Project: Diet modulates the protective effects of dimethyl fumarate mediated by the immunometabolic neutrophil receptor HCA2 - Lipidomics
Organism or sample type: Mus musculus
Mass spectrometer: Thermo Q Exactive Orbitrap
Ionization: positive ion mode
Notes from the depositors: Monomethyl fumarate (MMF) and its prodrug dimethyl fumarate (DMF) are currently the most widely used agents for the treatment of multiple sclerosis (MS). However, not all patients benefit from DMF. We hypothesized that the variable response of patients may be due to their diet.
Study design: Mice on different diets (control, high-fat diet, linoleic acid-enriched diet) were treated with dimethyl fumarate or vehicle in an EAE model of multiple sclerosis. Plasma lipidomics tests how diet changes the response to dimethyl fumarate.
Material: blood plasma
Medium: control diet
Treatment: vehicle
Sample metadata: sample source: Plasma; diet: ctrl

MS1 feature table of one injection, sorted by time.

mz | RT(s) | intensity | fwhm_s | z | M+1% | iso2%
914.660 | 911 | 3.3e5 | 14 | 1 | 65 | -
830.602 | 911 | 3.1e5 | 23 | - | - | -
1011.680 | 911 | 2.8e5 | 10 | - | - | -
630.619 | 914 | 6.6e6 | 12 | 1 | 46 | -
668.595 | 914 | 5.8e6 | 12 | 1 | 43 | 10
892.681 | 914 | 2.1e6 | 14 | 1 | 57 | 18
1642.338 | 914 | 1.7e6 | 15 | 1 | 112 | -
612.608 | 914 | 9.4e5 | 12 | - | - | -
900.652 | 914 | 7.3e5 | 8 | 1 | 48 | -
890.623 | 914 | 4.9e5 | 19 | - | - | -
913.690 | 914 | 4.7e5 | 12 | - | - | -
821.256 | 914 | 4.1e5 | 25 | 3 | 140 | -
1036.626 | 914 | 2.4e5 | 10 | - | - | -
862.667 | 917 | 3.8e5 | 17 | - | - | -
774.602 | 917 | 2.4e5 | 14 | - | - | -
996.744 | 919 | 1.0e6 | 14 | 1 | 60 | 21
806.917 | 919 | 4.8e5 | 23 | 3 | 80 | -
529.462 | 924 | 3.9e6 | 11 | 1 | 40 | 8
671.523 | 924 | 2.9e6 | 11 | 1 | 43 | 10
780.589 | 924 | 1.9e6 | 14 | 1 | 50 | -
666.568 | 924 | 1.8e6 | 11 | 1 | 48 | -
802.572 | 924 | 1.2e6 | 14 | 1 | 49 | -
569.455 | 924 | 1.1e6 | 11 | 1 | 40 | -
545.457 | 924 | 7.0e5 | 11 | - | - | -
870.559 | 924 | 5.8e5 | 14 | 1 | 45 | -
473.399 | 924 | 5.7e5 | 11 | 1 | 40 | -
853.687 | 924 | 5.3e5 | 44 | 1 | 28 | -
555.582 | 924 | 4.8e5 | 11 | - | - | -
546.463 | 924 | 4.4e5 | 11 | - | - | -
938.546 | 924 | 4.2e5 | 14 | 1 | 55 | -
694.598 | 924 | 2.8e5 | 8 | - | - | -
687.497 | 924 | 2.7e5 | 11 | - | - | -
620.598 | 924 | 2.5e5 | 9 | - | - | -
758.607 | 925 | 8.4e6 | 14 | 1 | 46 | 11
766.657 | 925 | 7.8e6 | 12 | 1 | 53 | 13
784.668 | 925 | 6.7e6 | 12 | 1 | 50 | 14
604.603 | 925 | 3.4e6 | 12 | 1 | 42 | 11
617.588 | 925 | 2.6e6 | 14 | 1 | 46 | 10
970.728 | 925 | 1.0e6 | 12 | 1 | 63 | 20
642.580 | 925 | 8.4e5 | 12 | 1 | 47 | -
1590.309 | 925 | 6.5e5 | 9 | - | - | -
586.593 | 925 | 5.8e5 | 12 | 1 | 44 | -
874.633 | 925 | 4.1e5 | 12 | 1 | 53 | -
602.588 | 925 | 3.7e5 | 9 | 1 | 42 | -
866.664 | 928 | 3.3e6 | 17 | 1 | 58 | -
654.640 | 928 | 6.1e5 | 11 | 1 | 40 | -
888.646 | 928 | 5.1e5 | 15 | 1 | 64 | -
669.621 | 928 | 4.4e5 | 13 | 1 | 57 | -
791.907 | 928 | 3.2e5 | 22 | 3 | 127 | -
906.261 | 930 | 3.7e6 | 11 | 1 | 90 | 79
868.679 | 930 | 2.2e6 | 18 | 1 | 50 | 15
631.528 | 930 | 2.9e5 | 11 | 1 | 43 | -
815.697 | 933 | 1.1e7 | 16 | 1 | 39 | 10
837.680 | 933 | 2.7e6 | 16 | 1 | 56 | 20
1040.634 | 933 | 3.0e5 | 16 | 1 | 60 | -
820.622 | 933 | 2.5e5 | 16 | - | - | -
905.667 | 935 | 6.0e5 | 18 | 1 | 47 | -
864.685 | 935 | 4.4e5 | 21 | 1 | 51 | -
900.686 | 936 | 5.9e5 | 18 | 1 | 67 | -
685.437 | 936 | 2.7e5 | 25 | 1 | 51 | -
935.733 | 938 | 2.1e6 | 13 | 1 | 62 | 21
826.669 | 938 | 2.0e6 | 22 | 1 | 48 | 11
1079.900 | 938 | 5.6e5 | 8 | 1 | 76 | 40
861.658 | 938 | 3.5e5 | 15 | - | - | -
930.778 | 938 | 3.4e5 | 13 | 1 | 65 | -
1498.938 | 940 | 6.5e5 | 11 | 1 | 87 | 36
1520.920 | 940 | 4.0e5 | 11 | 1 | 86 | 40
1515.965 | 940 | 3.3e5 | 11 | 1 | 84 | 41
794.608 | 940 | 2.5e5 | 11 | - | - | -
688.623 | 943 | 1.7e6 | 15 | 1 | 48 | 12
666.641 | 943 | 1.3e6 | 12 | 1 | 50 | 12
593.600 | 943 | 9.2e5 | 12 | 1 | 46 | -
615.581 | 943 | 5.1e5 | 12 | 1 | 42 | -
1134.822 | 943 | 2.7e5 | 19 | 2 | 165 | -
827.703 | 946 | 6.3e6 | 16 | 1 | 54 | 16
842.665 | 946 | 4.1e6 | 18 | 1 | 52 | 15
789.686 | 946 | 1.9e6 | 16 | 1 | 50 | 14
849.685 | 946 | 1.3e6 | 18 | - | - | -
972.745 | 946 | 6.2e5 | 10 | 1 | 63 | -
811.668 | 946 | 5.2e5 | 18 | 1 | 41 | -
864.647 | 946 | 4.8e5 | 24 | 1 | 58 | -
917.673 | 946 | 3.9e5 | 17 | 1 | 55 | -
946.728 | 946 | 2.7e5 | 10 | 1 | 58 | -
656.597 | 948 | 1.2e6 | 10 | 1 | 49 | 10
832.665 | 948 | 9.5e5 | 14 | 1 | 55 | -
784.624 | 948 | 8.6e5 | 14 | 1 | 47 | -
616.605 | 948 | 4.8e5 | 10 | 1 | 45 | -
752.621 | 948 | 4.1e5 | 10 | - | - | -
634.615 | 948 | 3.2e5 | 10 | - | - | -
722.529 | 948 | 2.7e5 | 26 | - | - | -
792.672 | 948 | 2.6e5 | 28 | 1 | 51 | -
648.630 | 948 | 2.5e5 | 20 | 1 | 41 | -
670.612 | 948 | 2.5e5 | 10 | - | - | -
727.484 | 949 | 9.8e5 | 26 | 1 | 54 | 15
706.505 | 949 | 8.2e5 | 28 | - | - | -
858.639 | 949 | 5.5e5 | 12 | 1 | 55 | -
662.607 | 953 | 2.0e6 | 10 | 1 | 43 | -
619.603 | 953 | 4.2e5 | 14 | 1 | 45 | -
1112.807 | 953 | 3.1e5 | 21 | 2 | 133 | -
705.502 | 955 | 1.8e6 | 28 | - | - | -
640.625 | 955 | 1.5e6 | 10 | 1 | 46 | -
808.623 | 955 | 1.0e6 | 13 | 1 | 48 | -
874.669 | 955 | 9.7e5 | 23 | 1 | 53 | -
1113.810 | 955 | 3.2e5 | 23 | - | - | -
840.683 | 955 | 3.1e5 | 21 | 1 | 53 | -
933.718 | 955 | 2.9e5 | 15 | - | - | -
622.614 | 955 | 2.8e5 | 13 | - | - | -
830.605 | 955 | 2.5e5 | 11 | - | - | -
707.509 | 955 | 2.4e5 | 27 | - | - | -
833.710 | 957 | 1.5e6 | 13 | 1 | 56 | 15
868.684 | 957 | 1.4e6 | 13 | 1 | 57 | -
902.701 | 957 | 1.3e6 | 13 | 1 | 59 | 24
804.649 | 957 | 6.9e5 | 15 | 1 | 47 | -
846.705 | 957 | 6.6e5 | 11 | 1 | 66 | -
855.693 | 957 | 5.3e5 | 11 | 1 | 45 | -
746.607 | 957 | 4.4e5 | 23 | 1 | 47 | -
924.683 | 957 | 2.9e5 | 15 | 1 | 52 | -
1156.783 | 957 | 2.5e5 | 48 | - | - | -
1134.017 | 957 | 2.5e5 | 51 | - | - | -
891.655 | 959 | 5.2e6 | 16 | 1 | 51 | 16
684.650 | 959 | 9.1e5 | 11 | 1 | 41 | -
1095.618 | 959 | 8.4e5 | 18 | 1 | 60 | 24
1624.343 | 959 | 6.2e5 | 11 | 1 | 89 | -
630.580 | 959 | 5.5e5 | 13 | 1 | 39 | -
905.670 | 959 | 5.1e5 | 18 | 1 | 55 | -
839.639 | 959 | 5.0e5 | 11 | 1 | 48 | -
881.626 | 959 | 4.9e5 | 18 | 1 | 56 | 44
796.623 | 959 | 4.1e5 | 17 | 1 | 75 | -
1041.645 | 959 | 3.8e5 | 16 | 1 | 56 | -
590.587 | 959 | 3.1e5 | 13 | - | - | -
1231.592 | 959 | 2.8e5 | 20 | 1 | 87 | -
959.642 | 962 | 1.8e6 | 16 | 1 | 53 | 19
1027.630 | 962 | 1.2e6 | 16 | 1 | 51 | 15
908.645 | 962 | 5.4e5 | 16 | 1 | 57 | -
1163.605 | 962 | 5.1e5 | 18 | 1 | 62 | -
801.624 | 962 | 4.1e5 | 11 | - | - | -
973.659 | 962 | 3.6e5 | 20 | 1 | 61 | 32
1109.634 | 962 | 3.5e5 | 16 | 1 | 40 | -
517.461 | 962 | 3.4e5 | 10 | - | - | -
771.612 | 962 | 3.3e5 | 18 | - | - | -
948.743 | 962 | 3.3e5 | 8 | - | - | -
1112.506 | 962 | 3.2e5 | 48 | - | - | -
1145.778 | 962 | 3.2e5 | 51 | - | - | -
949.612 | 962 | 3.1e5 | 14 | - | - | -
824.168 | 962 | 2.8e5 | 11 | - | - | -
1145.527 | 962 | 2.5e5 | 54 | - | - | -
846.676 | 962 | 2.3e5 | 10 | - | - | -
1090.793 | 964 | 3.6e5 | 18 | 2 | 113 | -
830.663 | 964 | 3.1e5 | 29 | - | - | -
1068.780 | 964 | 2.7e5 | 20 | 2 | 140 | -
1123.010 | 964 | 2.5e5 | 70 | 2 | 112 | -
846.293 | 966 | 7.2e6 | 9 | 1 | 81 | 67
860.652 | 966 | 3.1e5 | 21 | - | - | -
1123.261 | 966 | 2.4e5 | 60 | - | - | -
1146.029 | 968 | 2.7e5 | 42 | - | - | -
1167.791 | 968 | 2.5e5 | 41 | - | - | -
810.638 | 971 | 3.3e6 | 12 | 1 | 53 | 13
876.684 | 971 | 1.9e6 | 19 | 1 | 60 | -
832.620 | 971 | 1.1e6 | 18 | 1 | 53 | -
669.619 | 971 | 6.9e5 | 13 | 1 | 45 | -
854.602 | 971 | 6.1e5 | 11 | 1 | 52 | -
910.755 | 971 | 5.4e5 | 18 | 1 | 67 | -
898.667 | 971 | 3.1e5 | 20 | 1 | 56 | -
931.681 | 971 | 2.3e5 | 13 | 1 | 70 | -
820.665 | 973 | 1.2e7 | 10 | 1 | 53 | 14
780.673 | 973 | 4.2e6 | 10 | 1 | 55 | 15
798.684 | 973 | 3.5e6 | 10 | 1 | 52 | 14
915.706 | 973 | 2.6e6 | 13 | 1 | 63 | -
618.619 | 973 | 2.0e6 | 10 | 1 | 43 | 9
889.691 | 973 | 9.8e5 | 14 | 1 | 64 | -
875.713 | 973 | 8.4e5 | 13 | 1 | 36 | -
1101.500 | 973 | 3.0e5 | 49 | - | - | -
429.373 | 973 | 3.0e5 | 12 | - | - | -
600.608 | 973 | 2.8e5 | 10 | - | - | -
1134.520 | 973 | 2.7e5 | 53 | - | - | -
772.619 | 973 | 2.6e5 | 26 | 1 | 47 | -
884.737 | 973 | 2.6e5 | 10 | 1 | 53 | -
922.589 | 973 | 2.5e5 | 12 | 1 | 56 | -
830.709 | 974 | 6.0e5 | 10 | 1 | 48 | -
668.656 | 974 | 5.9e5 | 10 | 1 | 41 | -
599.502 | 974 | 4.3e5 | 10 | 1 | 43 | -
671.560 | 977 | 1.4e6 | 12 | 1 | 45 | 14
619.528 | 977 | 1.1e6 | 12 | 1 | 44 | -
834.638 | 977 | 1.0e6 | 15 | 1 | 46 | -
850.667 | 977 | 9.4e5 | 49 | 1 | 55 | -
656.597 | 977 | 8.0e5 | 10 | 1 | 43 | -
758.607 | 977 | 6.8e5 | 12 | 1 | 45 | -
909.715 | 977 | 6.1e5 | 12 | 1 | 46 | -
880.678 | 977 | 4.7e5 | 13 | 1 | 68 | -
631.567 | 977 | 3.2e5 | 10 | - | - | -
616.604 | 977 | 3.0e5 | 10 | - | - | -
666.604 | 977 | 2.8e5 | 10 | - | - | -
625.518 | 977 | 2.8e5 | 10 | - | - | -
856.620 | 977 | 2.5e5 | 15 | 1 | 50 | -
1168.296 | 977 | 2.3e5 | 42 | 2 | 86 | -
645.544 | 979 | 2.4e6 | 12 | 1 | 43 | 10
605.552 | 979 | 4.8e5 | 10 | 1 | 43 | -
640.589 | 979 | 3.5e5 | 12 | 1 | 43 | -
878.701 | 983 | 2.4e6 | 22 | 1 | 53 | -
776.654 | 983 | 1.4e6 | 22 | 1 | 50 | 14
